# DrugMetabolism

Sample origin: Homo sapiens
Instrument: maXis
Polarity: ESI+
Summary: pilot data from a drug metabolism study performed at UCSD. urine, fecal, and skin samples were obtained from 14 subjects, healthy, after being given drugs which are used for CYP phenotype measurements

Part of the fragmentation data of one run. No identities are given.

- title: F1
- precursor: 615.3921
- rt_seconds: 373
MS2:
81.0700[1667]
123.1126[1705]
137.1291[1667]
143.0972[1023]
170.9925[1478]
173.0795[1175]
185.0107[1212]
207.0165[1136]
209.0829[1099]
241.1084[1023]
246.1409[1136]
253.0719[1023]
279.1844[1099]
280.2328[1136]
290.9262[1212]
299.2581[1780]
309.2500[1401]
319.2241[1288]
320.2299[1553]
321.2459[3865]
337.1658[7463]
337.2379[8563]
339.1436[1515]
339.2503[9999]
340.2508[2311]
377.9845[1061]
465.3257[1099]
468.9268[1705]
489.2126[1818]
549.4673[1591]
571.4725[1288]
576.5941[1743]
607.7963[1099]
612.4248[1553]
613.3025[1175]
613.4531[1440]

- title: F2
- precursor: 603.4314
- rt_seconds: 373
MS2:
111.1165[434]
117.9975[370]
133.1044[418]
179.0352[659]
179.1437[482]
199.0229[514]
263.1596[418]
281.0435[498]
288.0086[498]
301.2179[402]
302.2199[530]
303.2307[434]
304.2299[514]
319.2264[1093]
321.2369[1399]
322.2427[579]
324.1976[756]
356.1919[434]
365.1618[386]
393.2484[498]
417.3851[402]
458.3263[466]
470.3064[386]
473.3646[402]
491.2390[563]
503.2806[563]
521.9062[466]
557.4976[450]
558.4111[386]
585.4789[997]
588.4905[418]
589.4564[418]
600.1744[514]
600.4660[3344]
601.4817[9999]
603.4363[5126]

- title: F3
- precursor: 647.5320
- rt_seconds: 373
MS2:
82.0679[593]
184.0694[654]
233.0834[441]
233.1724[623]
258.2776[608]
264.2685[699]
264.9942[365]
280.2334[380]
335.1405[501]
337.1505[486]
339.2494[547]
347.2508[380]
360.1448[486]
366.2011[501]
367.2845[1885]
399.1857[395]
405.3414[380]
419.2590[456]
441.2976[486]
452.2391[471]
506.4467[380]
513.3061[395]
573.4775[517]
599.5188[775]
599.6197[486]
603.0205[425]
606.4996[425]
609.4528[441]
628.6077[775]
631.3174[654]
643.5718[425]
644.4337[1338]
644.4858[699]
645.2769[380]
645.5045[2690]
647.5256[9999]

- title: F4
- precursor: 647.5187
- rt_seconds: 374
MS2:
184.0711[564]
238.9448[654]
262.2549[836]
264.2667[927]
267.1929[582]
309.1163[654]
310.2980[491]
311.1313[454]
320.2212[582]
324.1999[564]
332.1476[527]
335.1494[600]
337.1578[509]
354.1594[582]
365.2726[727]
367.2807[1363]
369.2925[637]
377.1595[836]
417.1977[491]
476.4186[564]
520.3920[454]
533.1458[637]
539.3492[491]
561.8292[582]
565.9647[473]
566.6288[800]
570.6400[582]
575.6890[745]
587.5394[564]
614.4545[564]
628.5940[2254]
633.8316[509]
645.1779[509]
645.4571[600]
645.5172[1146]
647.5206[9999]

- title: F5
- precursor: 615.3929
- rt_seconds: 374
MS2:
80.9487[2185]
81.0710[2780]
139.0749[2185]
145.0098[2384]
156.9887[2053]
163.1087[2053]
193.0824[2384]
279.2245[3443]
280.2333[2848]
316.1906[2384]
317.2055[3708]
321.1319[2053]
323.3147[2317]
331.1245[2384]
335.1465[2384]
336.1884[2780]
337.1689[8405]
337.2327[9999]
338.2366[2517]
339.1583[4038]
339.2521[8405]
371.1798[1987]
438.3135[2251]
469.2419[2384]
499.1526[2185]
503.2721[2053]
510.9911[2053]
549.3848[2384]
553.4272[2118]
555.3732[2118]
557.1711[2449]
580.4102[2384]
580.4441[1987]
612.4682[2251]
613.4294[2715]
613.4695[2384]

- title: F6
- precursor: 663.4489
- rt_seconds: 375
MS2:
158.9655[1357]
174.0596[960]
217.1244[1324]
263.1220[994]
267.1308[927]
311.1413[1258]
337.1357[861]
373.3029[1225]
383.1378[1722]
384.3308[1159]
391.7997[1027]
397.1474[1059]
401.2628[1092]
463.3430[994]
495.2582[4768]
497.2753[927]
548.1188[927]
551.3293[9999]
552.3270[960]
554.3308[1027]
601.4318[894]
603.4170[1258]
605.4686[1258]
607.3840[2649]
608.3908[1059]
614.5486[994]
623.4790[994]
625.4105[2450]
625.4799[2285]
626.4246[1755]
627.5005[1920]
660.4401[1092]
661.4385[1821]
661.4828[3542]
661.5311[2152]
663.4529[7416]

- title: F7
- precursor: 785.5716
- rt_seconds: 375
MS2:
146.9816[264]
184.0721[9999]
185.0757[758]
186.0755[104]
598.4825[245]
599.4974[140]
722.4836[381]
781.5576[630]
782.5664[1163]
783.5726[303]

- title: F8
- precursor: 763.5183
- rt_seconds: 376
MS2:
101.0709[682]
124.9990[268]
166.0651[133]
184.0727[9999]
185.0755[2556]
186.0751[324]
187.0772[129]
625.4169[108]
759.5711[2561]
760.5759[2322]
761.5747[987]

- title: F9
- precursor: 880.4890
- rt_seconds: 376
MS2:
183.0618[415]
205.0903[516]
215.1290[1246]
218.1191[1131]
218.2097[602]
242.9128[530]
257.9594[458]
264.2675[444]
305.9789[9999]
306.9832[1218]
333.2941[444]
457.3604[430]
530.6885[501]
542.1724[444]
543.3663[587]
550.4414[559]
562.2584[516]
567.1855[458]
574.2183[487]
575.4583[444]
575.4990[831]
578.5303[430]
596.4747[559]
679.3214[473]
725.3267[444]
755.5272[516]
780.5438[989]
798.9717[587]
804.4640[516]
808.5781[587]
848.2374[430]
877.4406[444]
877.4835[430]
878.4722[859]
878.5599[702]
880.4773[8036]

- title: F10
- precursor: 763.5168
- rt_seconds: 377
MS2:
86.0954[114]
101.0712[641]
124.9989[119]
184.0732[9999]
185.0760[1722]
186.0759[426]
759.5762[1831]
760.5743[2484]
761.5775[647]

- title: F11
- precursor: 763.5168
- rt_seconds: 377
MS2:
101.0704[1136]
124.9987[158]
184.0731[9999]
185.0752[2169]
186.0771[687]
759.5766[2646]
760.5753[2416]
761.5781[770]

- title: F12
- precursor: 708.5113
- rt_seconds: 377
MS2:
132.1006[853]
134.0445[1033]
167.0564[1059]
184.0745[3230]
185.0806[1344]
190.9225[827]
349.1516[853]
437.1913[801]
466.6671[672]
495.2611[1731]
496.2315[749]
518.3862[646]
550.2590[723]
551.3215[1576]
553.3464[698]
558.0432[672]
571.5156[853]
592.4165[827]
607.3948[3901]
608.3976[1085]
609.3815[672]
615.4013[646]
628.8964[723]
657.7511[749]
663.4514[9999]
663.5110[930]
664.4643[4831]
665.4703[1783]
669.5131[749]
687.4516[672]
688.3387[698]
689.5264[723]
705.4923[1938]
705.5956[1473]
706.5953[1446]
708.5103[4626]
